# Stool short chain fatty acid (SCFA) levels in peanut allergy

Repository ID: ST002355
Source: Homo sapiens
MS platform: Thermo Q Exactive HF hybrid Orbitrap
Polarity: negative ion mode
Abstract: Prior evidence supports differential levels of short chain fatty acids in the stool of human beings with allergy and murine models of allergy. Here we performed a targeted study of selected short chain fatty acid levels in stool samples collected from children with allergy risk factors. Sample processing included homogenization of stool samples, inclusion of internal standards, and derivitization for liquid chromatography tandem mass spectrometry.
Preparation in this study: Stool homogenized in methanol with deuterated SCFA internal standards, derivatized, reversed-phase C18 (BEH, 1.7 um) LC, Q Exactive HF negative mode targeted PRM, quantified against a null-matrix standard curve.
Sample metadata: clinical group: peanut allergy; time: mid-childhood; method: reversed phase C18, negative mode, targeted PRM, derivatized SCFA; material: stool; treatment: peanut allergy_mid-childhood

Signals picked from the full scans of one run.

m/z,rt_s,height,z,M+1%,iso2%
366.1869,501,1.8e4,-,-,-
174.9978,501,1.7e4,-,-,-
463.1230,501,7.1e3,-,-,-
265.9110,501,5.4e3,-,-,-
235.8614,501,1.6e4,-,-,-
307.8911,501,1.6e4,-,-,-
224.9214,501,1.3e4,-,-,-
227.0926,501,6.3e3,-,-,-
355.8938,501,5.5e3,-,-,-
216.9371,501,5.1e3,-,-,-
328.9042,501,2.5e4,-,-,-
259.9195,501,7.2e3,-,-,-
234.7616,501,5.8e3,-,-,-
188.9072,501,5.6e3,-,-,-
183.9127,502,6.2e3,-,-,-
185.0814,502,1.2e4,-,-,-
366.9314,502,5.4e3,-,-,-
229.0719,502,5.4e3,-,-,-
236.9793,502,5.2e3,-,-,-
163.0394,502,5.2e3,-,-,-
287.9132,502,5.1e3,-,-,-
239.0150,502,4.9e3,-,-,-
302.8996,503,2.1e4,-,-,-
224.9134,503,9.0e3,-,-,-
235.8640,503,8.5e3,-,-,-
222.8860,503,5.8e3,-,-,-
423.8438,503,5.4e3,-,-,-
298.8749,503,5.4e3,-,-,-
458.2056,503,5.3e3,-,-,-
226.9696,503,5.3e3,-,-,-
169.0864,503,5.2e3,-,-,-
411.8555,503,5.2e3,-,-,-
398.8873,503,4.9e3,-,-,-
174.9963,503,2.3e4,-,-,-
249.9195,503,8.9e3,-,-,-
495.8470,503,7.5e3,-,-,-
243.0106,503,5.8e3,-,-,-
352.1752,503,5.7e3,-,-,-
339.9120,503,7.9e3,-,-,-
379.1942,503,7.6e3,-,-,-
315.1919,503,5.5e3,-,-,-
294.9856,504,7.3e3,-,-,-
230.7664,504,7.0e3,-,-,-
342.8254,504,6.0e3,-,-,-
237.9562,504,5.3e3,-,-,-
362.9418,504,5.1e3,-,-,-
168.9056,504,6.7e3,-,-,-
259.1556,504,5.4e3,-,-,-
218.9999,504,5.1e3,-,-,-
338.1002,505,6.1e3,-,-,-
199.0973,505,5.2e3,-,-,-
413.8900,505,1.4e4,-,-,-
156.8948,505,5.6e3,-,-,-
345.8648,505,6.3e3,-,-,-
266.9104,505,5.5e3,-,-,-
226.9007,505,5.5e3,-,-,-
230.9001,505,5.0e3,-,-,-
204.9665,506,1.2e4,-,-,-
438.8748,506,6.6e3,-,-,-
222.9837,506,9.0e3,-,-,-
339.9111,506,8.2e3,-,-,-
377.8446,506,5.4e3,-,-,-
165.9312,507,5.7e3,-,-,-
290.9496,507,5.3e3,-,-,-
237.8977,507,4.9e3,-,-,-
309.8570,507,8.5e3,-,-,-
305.8612,507,6.1e3,-,-,-
183.9271,507,5.4e3,-,-,-
293.8853,508,1.8e4,-,-,-
306.0737,508,1.1e4,-,-,-
208.0726,508,8.6e3,-,-,-
300.9197,508,6.8e3,-,-,-
301.0969,508,6.6e3,-,-,-
287.9132,508,5.6e3,-,-,-
458.2057,508,5.1e3,-,-,-
491.0278,508,1.3e4,-,-,-
450.1680,508,1.1e4,-,-,-
433.9750,508,9.6e3,-,-,-
352.8728,508,7.0e3,-,-,-
181.9372,508,6.4e3,-,-,-
404.0640,508,5.6e3,-,-,-
482.0803,508,5.0e3,-,-,-
174.9156,508,1.5e4,-,-,-
436.0747,508,1.4e4,1,34,-
235.8636,508,1.1e4,-,-,-
430.0577,508,9.8e3,-,-,-
470.9703,508,9.7e3,-,-,-
180.9306,508,7.5e3,-,-,-
382.0239,508,6.7e3,-,-,-
197.9228,508,6.0e3,-,-,-
189.0165,508,5.8e3,-,-,-
197.0429,508,5.6e3,-,-,-
397.9983,508,5.2e3,-,-,-
253.9554,509,2.4e4,-,-,-
235.9900,509,1.6e4,-,-,-
252.9970,509,1.6e4,-,-,-
356.8313,509,1.3e4,-,-,-
159.8861,509,1.1e4,-,-,-
350.8590,509,1.1e4,-,-,-
370.1163,509,9.8e3,-,-,-
435.9725,509,8.8e3,-,-,-
347.1024,509,6.6e3,-,-,-
226.9697,509,6.5e3,-,-,-
489.8720,509,6.0e3,-,-,-
387.8766,509,5.9e3,-,-,-
418.8467,509,5.9e3,-,-,-
380.0261,509,5.7e3,-,-,-
162.9819,509,5.4e3,-,-,-
155.0706,509,5.1e3,-,-,-
339.9123,509,9.1e3,-,-,-
218.9703,509,9.1e3,-,-,-
182.8996,509,6.3e3,-,-,-
209.9189,509,5.7e3,-,-,-
234.0523,509,5.2e3,-,-,-
472.9673,509,5.2e3,-,-,-
207.9838,509,6.4e3,-,-,-
215.0098,509,1.6e4,-,-,-
172.8674,509,1.3e4,-,-,-
321.9431,509,8.0e3,-,-,-
366.8880,509,7.1e3,-,-,-
168.9055,509,6.7e3,-,-,-
168.9197,509,5.9e3,-,-,-
411.8555,509,5.7e3,-,-,-
210.9299,510,5.1e3,-,-,-
200.9193,510,5.0e3,-,-,-
229.9374,510,1.1e4,-,-,-
295.8822,510,7.7e3,-,-,-
199.9394,510,6.2e3,-,-,-
218.9999,510,5.0e3,-,-,-
354.8961,510,6.1e3,-,-,-
210.8839,510,5.9e3,-,-,-
241.8923,511,9.0e3,-,-,-
294.1102,511,8.7e3,-,-,-
207.8777,511,6.1e3,-,-,-
250.8878,511,5.2e3,-,-,-
267.8484,512,9.0e3,-,-,-
180.8129,512,8.9e3,-,-,-
339.9118,512,6.6e3,-,-,-
199.8991,512,1.0e4,-,-,-
219.8626,512,6.5e3,-,-,-
301.0311,512,5.2e3,-,-,-
423.8439,512,5.1e3,-,-,-
283.9137,512,1.7e4,-,-,-
456.8623,512,9.9e3,-,-,-
181.9170,512,8.4e3,-,-,-
207.9843,512,6.6e3,-,-,-
205.8395,512,2.5e4,-,-,-
339.9098,512,6.5e3,-,-,-
322.9048,512,5.9e3,-,-,-
237.9562,513,5.3e3,-,-,-
186.9335,513,5.0e3,-,-,-
187.8606,513,6.1e3,-,-,-
254.9419,513,6.1e3,-,-,-
227.9243,513,5.5e3,-,-,-
411.8820,513,5.0e3,-,-,-
377.8445,514,5.7e3,-,-,-
169.0864,514,5.2e3,-,-,-
323.9098,514,5.1e3,-,-,-
181.0160,514,1.1e4,-,-,-
243.0108,514,5.7e3,-,-,-
363.8765,514,5.5e3,-,-,-
165.9313,514,5.6e3,-,-,-
168.9051,514,5.5e3,-,-,-
488.8296,514,1.7e4,-,-,-
326.8550,514,6.4e3,-,-,-
345.8648,514,5.3e3,-,-,-
260.9204,514,5.0e3,-,-,-
213.1131,515,8.9e3,-,-,-
273.9237,515,9.7e3,-,-,-
339.9118,515,8.7e3,-,-,-
212.0199,515,7.7e3,-,-,-
233.9105,515,5.9e3,-,-,-
239.0150,515,5.7e3,-,-,-
199.0021,515,5.6e3,-,-,-
245.9475,515,5.0e3,-,-,-
210.9295,515,5.0e3,-,-,-
235.8632,515,1.4e4,-,-,-
259.9197,515,7.2e3,-,-,-
152.9247,515,6.7e3,-,-,-
241.8827,516,1.6e4,-,-,-
199.0973,516,5.8e3,-,-,-
197.8896,516,5.5e3,-,-,-
226.9696,516,5.4e3,-,-,-
411.8556,516,5.8e3,-,-,-
389.8924,516,5.5e3,-,-,-
492.8066,516,5.7e3,-,-,-
423.8438,516,5.5e3,-,-,-
235.9904,516,1.5e4,-,-,-
272.9447,516,6.8e3,-,-,-
278.9715,516,5.1e3,-,-,-
160.8414,517,2.3e4,-,-,-
174.9965,517,2.1e4,-,-,-
181.0158,517,1.0e4,-,-,-
247.9240,517,2.1e4,-,-,-
289.8908,517,5.4e3,-,-,-
222.0520,517,1.6e4,-,-,-
447.2222,517,1.6e4,1,22,-
255.8224,517,7.1e3,-,-,-
290.9497,517,5.1e3,-,-,-
171.1022,518,1.1e4,-,-,-
236.9793,518,6.6e3,-,-,-
489.8304,518,6.5e3,-,-,-
482.8783,518,6.4e3,-,-,-
392.8472,518,5.8e3,-,-,-
334.8811,518,6.6e3,-,-,-
183.9269,518,5.3e3,-,-,-
169.0501,519,6.6e3,-,-,-
171.0195,519,6.4e3,-,-,-
425.0807,519,5.2e3,-,-,-
162.8384,519,2.4e4,-,-,-
174.9143,519,2.1e4,-,-,-
170.8703,519,1.8e4,-,-,-
235.8614,519,1.5e4,-,-,-
423.0836,519,1.5e4,-,-,-
373.1563,519,9.4e3,-,-,-
455.0944,519,7.4e3,-,-,-
346.1373,519,5.2e3,-,-,-
450.1025,519,1.9e4,-,-,-
377.8446,519,5.5e3,-,-,-
410.8133,519,5.3e3,-,-,-
421.8432,519,5.3e3,-,-,-
265.9110,519,5.1e3,-,-,-
162.8928,519,6.4e3,-,-,-
220.9128,519,5.5e3,-,-,-
155.0706,519,5.0e3,-,-,-
411.8944,520,1.1e4,-,-,-
391.8888,520,5.0e3,-,-,-
352.8727,520,7.7e3,-,-,-
168.9054,520,6.5e3,-,-,-
267.8872,520,6.5e3,-,-,-
235.9905,521,1.5e4,-,-,-
241.1326,521,6.4e3,-,-,-
300.9197,521,5.2e3,-,-,-
174.9966,521,2.1e4,-,-,-
221.9028,521,1.1e4,-,-,-
181.0159,521,9.8e3,-,-,-
207.9841,521,6.3e3,-,-,-
274.9608,521,8.8e3,-,-,-
232.7641,521,8.0e3,-,-,-
218.9999,521,6.1e3,-,-,-
234.7616,521,5.6e3,-,-,-
389.8925,521,5.3e3,-,-,-
226.8994,522,5.0e3,-,-,-
380.2379,522,1.9e4,-,-,-
415.8674,522,7.5e3,-,-,-
482.8126,522,5.0e3,-,-,-
401.8831,522,5.0e3,-,-,-
164.9987,522,9.7e3,-,-,-
156.8946,522,5.7e3,-,-,-
180.9294,523,1.1e4,-,-,-
226.9006,523,6.3e3,-,-,-
165.0187,523,5.7e3,-,-,-
354.8963,523,5.2e3,-,-,-
337.8897,523,1.6e4,-,-,-
275.9066,523,1.2e4,-,-,-
492.8066,523,5.6e3,-,-,-
328.8950,523,5.1e3,-,-,-
166.9073,523,1.9e4,-,-,-
261.8928,523,9.7e3,-,-,-
276.9226,523,7.1e3,-,-,-
155.8734,523,6.6e3,-,-,-
244.0990,523,5.8e3,-,-,-
198.0930,524,2.2e4,-,-,-
323.9009,524,1.0e4,-,-,-
301.0312,524,6.2e3,-,-,-
183.9127,524,5.8e3,-,-,-
312.1727,524,5.6e3,-,-,-
366.9314,524,5.8e3,-,-,-
256.9374,524,6.2e3,-,-,-
168.9056,525,7.1e3,-,-,-
376.9045,525,6.8e3,-,-,-
210.8839,525,4.9e3,-,-,-
218.9634,525,1.6e4,-,-,-
190.8881,525,4.9e3,-,-,-
174.9143,525,2.4e4,-,-,-
271.9214,525,2.4e4,-,-,-
235.8617,525,1.7e4,-,-,-
414.1576,525,1.2e4,-,-,-
330.8997,525,1.2e4,-,-,-
201.9321,525,1.0e4,-,-,-
211.0974,525,1.0e4,-,-,-
351.1617,525,8.9e3,-,-,-
180.8130,525,7.7e3,-,-,-
397.1672,525,7.3e3,-,-,-
208.0726,525,6.8e3,-,-,-
420.8604,525,6.1e3,-,-,-
482.8783,525,5.3e3,-,-,-
292.9094,526,1.3e4,-,-,-
207.8779,526,6.9e3,-,-,-
360.9750,526,5.2e3,-,-,-
410.8133,526,5.1e3,-,-,-
168.9055,526,6.7e3,-,-,-
318.9527,526,5.9e3,-,-,-
196.0248,526,5.0e3,-,-,-
181.0162,527,1.0e4,-,-,-
250.8878,527,5.0e3,-,-,-
215.0098,527,1.9e4,-,-,-
180.9304,527,7.2e3,-,-,-
231.9556,527,5.2e3,-,-,-
174.9969,527,2.0e4,-,-,-
235.9911,527,1.4e4,-,-,-
236.0679,527,8.0e3,-,-,-
207.9846,527,5.8e3,-,-,-
188.9072,528,5.6e3,-,-,-
152.9247,528,5.6e3,-,-,-
489.8719,528,5.8e3,-,-,-
339.9123,528,7.0e3,-,-,-
389.8927,528,5.2e3,-,-,-
174.9148,529,2.1e4,-,-,-
235.8627,529,1.5e4,-,-,-
180.9294,529,1.1e4,-,-,-
283.9474,529,6.4e3,-,-,-
419.1081,529,6.0e3,-,-,-
290.9496,529,5.5e3,-,-,-
165.9314,529,5.4e3,-,-,-
423.8437,529,5.2e3,-,-,-
265.8757,529,1.4e4,-,-,-
267.8733,529,6.4e3,-,-,-
300.9197,529,5.7e3,-,-,-
369.9062,529,1.3e4,-,-,-
165.9784,529,1.3e4,-,-,-
356.1120,529,8.8e3,-,-,-
168.0021,529,1.8e4,-,-,-
415.1017,529,6.4e3,-,-,-
370.8873,530,1.3e4,-,-,-
339.9117,530,6.9e3,-,-,-
250.8878,530,6.4e3,-,-,-
200.9193,530,5.5e3,-,-,-
301.0311,530,5.3e3,-,-,-
235.9906,531,1.5e4,-,-,-
400.9100,531,5.0e3,-,-,-
181.0160,531,1.0e4,-,-,-
339.9110,531,6.6e3,-,-,-
369.9476,531,6.2e3,-,-,-
362.9416,531,6.4e3,-,-,-
420.8604,531,5.7e3,-,-,-
197.0429,531,5.5e3,-,-,-
163.0394,531,5.2e3,-,-,-
472.1595,532,2.2e4,1,26,-
235.8605,532,1.2e4,-,-,-
387.8765,532,4.9e3,-,-,-
322.9048,532,6.1e3,-,-,-
323.9098,532,6.0e3,-,-,-
283.9298,532,5.1e3,-,-,-
207.9844,533,5.9e3,-,-,-
287.9131,533,5.8e3,-,-,-
222.8859,533,5.5e3,-,-,-
174.9967,533,2.1e4,-,-,-
210.9298,533,6.0e3,-,-,-
489.8304,533,5.5e3,-,-,-
181.9735,533,9.6e3,-,-,-
482.8126,533,5.8e3,-,-,-
218.9999,533,5.4e3,-,-,-
174.9144,534,2.2e4,-,-,-
281.0032,534,8.1e3,-,-,-
187.8732,534,7.5e3,-,-,-
186.9336,534,5.5e3,-,-,-
294.9858,534,9.1e3,-,-,-
339.9120,534,6.9e3,-,-,-
421.8432,534,5.2e3,-,-,-
322.1414,534,1.3e4,-,-,-
464.8792,534,5.0e3,-,-,-
263.8898,535,7.8e3,-,-,-
305.8612,535,5.7e3,-,-,-
433.8375,535,5.0e3,-,-,-
235.9906,535,1.5e4,-,-,-
164.8355,535,7.4e3,-,-,-
210.9370,535,7.3e3,-,-,-
174.9967,536,2.0e4,-,-,-
348.8598,536,6.2e3,-,-,-
243.0110,536,5.5e3,-,-,-
469.1099,536,1.1e4,-,-,-
181.0160,536,1.0e4,-,-,-
207.9841,536,5.5e3,-,-,-
363.8765,536,5.4e3,-,-,-
162.9819,536,5.4e3,-,-,-
325.8628,536,7.2e3,-,-,-
389.8924,536,6.5e3,-,-,-
278.9715,536,5.0e3,-,-,-
324.1731,536,1.3e4,-,-,-
410.8132,536,6.1e3,-,-,-
265.9110,536,5.4e3,-,-,-
276.9226,537,5.5e3,-,-,-
411.8555,537,5.5e3,-,-,-
481.8776,538,7.1e3,-,-,-
363.8765,538,5.7e3,-,-,-
237.1109,538,2.4e4,-,-,-
226.9005,538,7.5e3,-,-,-
377.2189,538,6.2e3,-,-,-
237.9562,538,6.2e3,-,-,-
339.9120,538,8.2e3,-,-,-
257.8195,538,7.7e3,-,-,-
168.9054,538,5.3e3,-,-,-
165.0187,538,5.0e3,-,-,-
233.9106,538,5.0e3,-,-,-
174.9966,539,2.0e4,-,-,-
254.9418,539,5.0e3,-,-,-
266.1151,539,2.4e4,-,-,-
305.0989,539,6.4e3,-,-,-
178.9936,539,5.2e3,-,-,-
